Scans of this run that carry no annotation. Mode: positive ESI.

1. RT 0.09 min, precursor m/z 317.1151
| m/z | rel. int. |
|---|---|
| 59.062 | 34 |
| 88.115 | 32 |
| 98.975 | 104 |
| 102.090 | 29 |
| 128.952 | 49 |
| 197.101 | 24 |
| 213.074 | 25 |
| 256.884 | 21 |
| 256.965 | 510 |
| 257.004 | 48 |
| 257.129 | 23 |
| 272.949 | 29 |
| 282.229 | 22 |
| 282.248 | 22 |
| 300.226 | 37 |
| 317.118 | 999 |

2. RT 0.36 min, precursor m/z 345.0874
| m/z | rel. int. |
|---|---|
| 57.043 | 51 |
| 75.991 | 151 |
| 77.988 | 62 |
| 93.018 | 216 |
| 95.015 | 131 |
| 110.042 | 59 |
| 133.081 | 69 |
| 181.993 | 286 |
| 183.990 | 999 |
| 185.987 | 326 |
| 201.016 | 74 |
| 236.991 | 134 |
| 238.989 | 162 |
| 256.091 | 52 |
| 285.163 | 137 |
| 289.999 | 92 |
| 291.988 | 204 |
| 299.072 | 50 |
| 301.086 | 57 |
| 317.076 | 45 |
| 327.067 | 49 |
| 327.197 | 62 |
| 327.234 | 98 |
| 327.997 | 59 |
| 328.073 | 875 |
| 328.130 | 85 |
| 328.194 | 643 |

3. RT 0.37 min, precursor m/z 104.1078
| m/z | rel. int. |
|---|---|
| 58.067 | 265 |
| 59.074 | 24 |
| 60.082 | 376 |
| 104.105 | 999 |

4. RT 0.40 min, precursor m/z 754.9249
| m/z | rel. int. |
|---|---|
| 112.895 | 132 |
| 114.893 | 142 |
| 136.940 | 154 |
| 234.917 | 247 |
| 262.758 | 86 |
| 264.756 | 95 |
| 284.804 | 113 |
| 286.804 | 263 |
| 288.800 | 124 |
| 292.875 | 222 |
| 294.872 | 312 |
| 296.874 | 168 |
| 308.846 | 258 |
| 310.846 | 343 |
| 312.846 | 94 |
| 316.921 | 141 |
| 332.894 | 258 |
| 360.736 | 156 |
| 362.733 | 215 |
| 384.783 | 102 |
| 458.711 | 160 |
| 460.707 | 377 |
| 474.857 | 125 |
| 476.851 | 154 |
| 482.755 | 149 |
| 484.758 | 147 |
| 556.685 | 246 |
| 556.862 | 114 |
| 558.687 | 999 |
| 558.847 | 143 |
| 572.829 | 93 |
| 574.828 | 240 |
| 580.731 | 216 |
| 582.730 | 220 |
| 656.659 | 481 |
| 656.826 | 256 |

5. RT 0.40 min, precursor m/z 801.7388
| m/z | rel. int. |
|---|---|
| 112.897 | 211 |
| 136.940 | 434 |
| 234.916 | 803 |
| 284.799 | 148 |
| 292.878 | 453 |
| 293.871 | 167 |
| 294.872 | 292 |
| 308.850 | 506 |
| 310.848 | 641 |
| 311.849 | 218 |
| 316.920 | 420 |
| 332.893 | 825 |
| 333.898 | 210 |
| 334.895 | 354 |
| 336.693 | 160 |
| 408.835 | 186 |
| 480.755 | 142 |
| 482.752 | 191 |
| 488.833 | 162 |
| 490.823 | 191 |
| 504.800 | 304 |
| 505.806 | 163 |
| 506.803 | 374 |
| 507.792 | 229 |
| 507.818 | 255 |
| 528.837 | 140 |
| 531.843 | 160 |
| 542.710 | 167 |
| 554.699 | 152 |
| 602.776 | 328 |
| 604.769 | 687 |
| 605.783 | 999 |
| 614.657 | 146 |
| 629.788 | 146 |
| 703.743 | 351 |
| 771.758 | 172 |

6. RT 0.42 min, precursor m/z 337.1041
| m/z | rel. int. |
|---|---|
| 112.895 | 19 |
| 136.941 | 94 |
| 138.938 | 323 |
| 140.938 | 84 |
| 236.916 | 191 |
| 238.914 | 202 |
| 262.761 | 17 |
| 337.106 | 999 |

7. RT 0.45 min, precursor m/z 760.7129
| m/z | rel. int. |
|---|---|
| 136.943 | 97 |
| 234.916 | 159 |
| 270.828 | 84 |
| 284.804 | 76 |
| 286.803 | 82 |
| 292.874 | 247 |
| 294.873 | 176 |
| 310.856 | 127 |
| 316.918 | 209 |
| 332.892 | 135 |
| 368.858 | 87 |
| 384.787 | 85 |
| 392.902 | 141 |
| 398.927 | 102 |
| 414.896 | 104 |
| 466.790 | 285 |
| 480.933 | 112 |
| 482.763 | 78 |
| 496.895 | 86 |
| 498.891 | 79 |
| 564.763 | 504 |
| 564.800 | 84 |
| 564.898 | 103 |
| 578.902 | 156 |
| 580.731 | 241 |
| 580.876 | 103 |
| 580.926 | 118 |
| 586.836 | 114 |
| 588.810 | 186 |
| 628.832 | 79 |
| 662.739 | 420 |
| 662.778 | 89 |
| 662.857 | 90 |
| 700.666 | 135 |
| 700.856 | 83 |
| 760.717 | 999 |

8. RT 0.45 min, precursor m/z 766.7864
| m/z | rel. int. |
|---|---|
| 112.891 | 70 |
| 136.943 | 77 |
| 176.883 | 41 |
| 210.871 | 33 |
| 218.943 | 66 |
| 234.915 | 101 |
| 234.926 | 39 |
| 236.915 | 62 |
| 292.877 | 444 |
| 308.851 | 171 |
| 316.917 | 178 |
| 318.926 | 38 |
| 332.895 | 122 |
| 334.893 | 28 |
| 375.029 | 71 |
| 390.832 | 52 |
| 390.850 | 84 |
| 406.955 | 31 |
| 414.889 | 61 |
| 472.863 | 352 |
| 488.827 | 409 |
| 496.887 | 68 |
| 504.815 | 41 |
| 512.871 | 49 |
| 514.851 | 35 |
| 570.828 | 497 |
| 581.513 | 30 |
| 586.800 | 314 |
| 586.822 | 152 |
| 594.859 | 45 |
| 594.887 | 105 |
| 610.840 | 61 |
| 668.818 | 446 |
| 668.963 | 67 |
| 706.712 | 82 |
| 766.787 | 999 |

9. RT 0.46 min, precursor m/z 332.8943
| m/z | rel. int. |
|---|---|
| 136.940 | 999 |
| 234.917 | 817 |
| 332.892 | 355 |

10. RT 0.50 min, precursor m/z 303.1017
| m/z | rel. int. |
|---|---|
| 94.932 | 288 |
| 112.899 | 133 |
| 113.099 | 44 |
| 122.923 | 397 |
| 136.943 | 999 |
| 138.939 | 960 |
| 147.123 | 67 |
| 151.110 | 68 |
| 160.900 | 106 |
| 169.048 | 72 |
| 204.927 | 136 |
| 204.936 | 60 |
| 204.971 | 60 |
| 218.942 | 234 |
| 220.895 | 145 |
| 220.938 | 325 |
| 220.951 | 52 |
| 221.031 | 124 |
| 228.813 | 42 |
| 234.910 | 170 |
| 250.186 | 110 |
| 258.927 | 268 |
| 268.200 | 159 |

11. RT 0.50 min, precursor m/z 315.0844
| m/z | rel. int. |
|---|---|
| 59.064 | 91 |
| 92.055 | 8 |
| 96.930 | 8 |
| 114.894 | 18 |
| 116.891 | 23 |
| 131.082 | 10 |
| 133.064 | 15 |
| 135.076 | 10 |
| 136.940 | 27 |
| 136.982 | 20 |
| 169.051 | 5 |
| 176.876 | 17 |
| 212.209 | 6 |
| 217.107 | 31 |
| 233.092 | 29 |
| 252.804 | 20 |
| 262.192 | 20 |
| 270.823 | 7 |
| 280.230 | 42 |
| 297.149 | 29 |
| 297.235 | 14 |
| 297.266 | 7 |
| 298.156 | 14 |
| 315.084 | 999 |

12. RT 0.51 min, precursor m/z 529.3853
| m/z | rel. int. |
|---|---|
| 114.889 | 14 |
| 115.085 | 13 |
| 119.084 | 7 |
| 136.974 | 8 |
| 140.144 | 24 |
| 143.116 | 37 |
| 143.123 | 6 |
| 234.920 | 14 |
| 311.132 | 12 |
| 328.200 | 9 |
| 342.260 | 50 |
| 342.280 | 14 |
| 431.070 | 14 |
| 431.135 | 10 |
| 431.192 | 10 |
| 453.151 | 7 |
| 453.167 | 44 |
| 453.190 | 7 |
| 455.171 | 21 |
| 469.149 | 15 |
| 482.384 | 105 |
| 482.413 | 7 |
| 484.362 | 11 |
| 512.339 | 11 |
| 512.379 | 19 |
| 529.384 | 999 |

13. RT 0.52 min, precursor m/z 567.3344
| m/z | rel. int. |
|---|---|
| 136.976 | 10 |
| 289.089 | 13 |
| 425.123 | 20 |
| 425.145 | 36 |
| 437.197 | 22 |
| 463.086 | 64 |
| 463.103 | 30 |
| 469.165 | 226 |
| 485.153 | 12 |
| 507.128 | 67 |
| 520.354 | 22 |
| 567.336 | 999 |

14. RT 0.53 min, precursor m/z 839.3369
| m/z | rel. int. |
|---|---|
| 425.136 | 428 |
| 453.167 | 999 |
| 839.340 | 173 |

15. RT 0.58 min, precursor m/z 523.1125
| m/z | rel. int. |
|---|---|
| 425.135 | 999 |
| 523.108 | 103 |

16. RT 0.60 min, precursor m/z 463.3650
| m/z | rel. int. |
|---|---|
| 88.113 | 164 |
| 376.259 | 33 |
| 418.218 | 15 |
| 463.363 | 999 |

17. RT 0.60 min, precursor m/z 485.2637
| m/z | rel. int. |
|---|---|
| 71.063 | 341 |
| 425.143 | 28 |
| 468.186 | 21 |
| 485.267 | 999 |

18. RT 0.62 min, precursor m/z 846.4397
| m/z | rel. int. |
|---|---|
| 119.087 | 120 |
| 281.139 | 80 |
| 415.211 | 999 |
| 432.238 | 523 |
| 846.440 | 242 |

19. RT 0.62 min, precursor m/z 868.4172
| m/z | rel. int. |
|---|---|
| 453.166 | 999 |
| 454.171 | 929 |

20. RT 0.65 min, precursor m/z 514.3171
| m/z | rel. int. |
|---|---|
| 83.087 | 9 |
| 100.113 | 109 |
| 119.086 | 49 |
| 135.080 | 8 |
| 260.069 | 7 |
| 281.138 | 12 |
| 295.124 | 9 |
| 380.106 | 10 |
| 415.209 | 90 |
| 438.203 | 7 |
| 454.165 | 78 |
| 456.180 | 8 |
| 497.259 | 6 |
| 512.680 | 5 |
| 514.316 | 999 |

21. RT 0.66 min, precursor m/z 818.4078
| m/z | rel. int. |
|---|---|
| 119.087 | 82 |
| 281.137 | 51 |
| 387.187 | 263 |
| 404.210 | 127 |
| 415.210 | 999 |
| 432.238 | 550 |
| 818.419 | 474 |

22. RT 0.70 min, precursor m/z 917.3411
| m/z | rel. int. |
|---|---|
| 453.166 | 226 |
| 503.135 | 999 |
| 917.333 | 354 |

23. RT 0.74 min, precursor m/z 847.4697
| m/z | rel. int. |
|---|---|
| 119.086 | 131 |
| 281.138 | 73 |
| 415.211 | 999 |
| 416.215 | 980 |
| 432.237 | 444 |
| 433.241 | 444 |

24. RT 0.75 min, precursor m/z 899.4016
| m/z | rel. int. |
|---|---|
| 453.163 | 969 |
| 485.182 | 999 |
| 839.338 | 56 |

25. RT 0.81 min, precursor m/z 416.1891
| m/z | rel. int. |
|---|---|
| 119.087 | 999 |
| 120.090 | 636 |
| 135.081 | 144 |
| 136.084 | 89 |
| 281.138 | 47 |
| 282.142 | 70 |

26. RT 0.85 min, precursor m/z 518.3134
| m/z | rel. int. |
|---|---|
| 103.088 | 55 |
| 119.086 | 296 |
| 135.080 | 105 |
| 281.141 | 73 |
| 415.210 | 999 |
| 501.282 | 761 |
| 518.307 | 824 |

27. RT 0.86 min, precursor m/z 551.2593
| m/z | rel. int. |
|---|---|
| 59.064 | 42 |
| 136.940 | 15 |
| 453.167 | 373 |
| 491.126 | 218 |
| 551.265 | 999 |

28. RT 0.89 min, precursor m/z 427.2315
| m/z | rel. int. |
|---|---|
| 59.063 | 142 |
| 89.062 | 12 |
| 119.088 | 35 |
| 133.077 | 6 |
| 283.180 | 12 |
| 344.968 | 14 |
| 350.206 | 14 |
| 410.327 | 30 |
| 427.236 | 999 |

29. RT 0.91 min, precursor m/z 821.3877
| m/z | rel. int. |
|---|---|
| 407.183 | 728 |
| 437.190 | 999 |
| 453.165 | 220 |
| 821.383 | 484 |

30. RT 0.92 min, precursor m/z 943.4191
| m/z | rel. int. |
|---|---|
| 437.191 | 102 |
| 473.147 | 612 |
| 529.212 | 999 |
| 943.413 | 693 |

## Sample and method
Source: Mus musculus
Study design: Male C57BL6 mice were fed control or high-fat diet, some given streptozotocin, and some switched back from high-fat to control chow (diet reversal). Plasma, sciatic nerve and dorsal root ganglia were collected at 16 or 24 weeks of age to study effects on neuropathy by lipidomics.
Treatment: control diet
Material: dorsal root ganglia
Strain: C57BL/6
Time: 16 weeks of age
Project: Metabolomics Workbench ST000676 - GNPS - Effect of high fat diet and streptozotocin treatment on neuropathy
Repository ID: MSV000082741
